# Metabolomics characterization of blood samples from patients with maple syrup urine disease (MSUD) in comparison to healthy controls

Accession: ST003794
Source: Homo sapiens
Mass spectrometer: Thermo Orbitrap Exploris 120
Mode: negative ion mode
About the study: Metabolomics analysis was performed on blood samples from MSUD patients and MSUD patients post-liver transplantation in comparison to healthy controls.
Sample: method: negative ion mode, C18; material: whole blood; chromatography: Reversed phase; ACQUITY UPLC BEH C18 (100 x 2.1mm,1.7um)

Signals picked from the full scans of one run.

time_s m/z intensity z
24 244.9637 1.0e6 -
24 114.9876 9.0e5 1
24 373.0584 5.5e5 -
24 426.9312 3.4e5 -
24 206.9078 3.0e5 -
24 216.9367 3.3e6 1
24 408.9332 2.2e6 -
24 284.9244 2.2e6 -
24 144.9225 2.0e6 -
24 340.9459 1.6e6 1
24 286.9216 1.0e6 -
24 100.9325 9.7e5 -
24 132.8668 7.5e5 -
24 160.9348 5.1e5 -
24 116.9198 4.6e5 -
24 368.9987 4.5e5 -
24 134.8639 4.4e5 -
24 466.8913 4.1e5 -
24 119.9460 3.8e5 -
24 243.9558 3.0e5 -
25 430.9276 2.6e6 -
25 259.0784 2.2e6 1
25 352.9117 1.9e6 -
25 132.9225 1.6e6 -
25 498.9151 1.5e6 -
25 102.9876 1.2e6 -
25 129.9747 1.2e6 -
25 327.0657 1.1e6 -
25 338.9885 1.1e6 -
25 476.9204 1.0e6 -
25 354.9087 8.4e5 -
25 395.0528 8.1e5 -
25 131.9835 7.2e5 -
25 242.9394 7.0e5 -
25 360.9705 4.1e5 -
25 492.8934 3.3e5 -
25 452.9222 4.0e6 -
25 400.9088 3.5e6 -
25 378.9145 3.1e6 1
25 468.8959 3.0e6 -
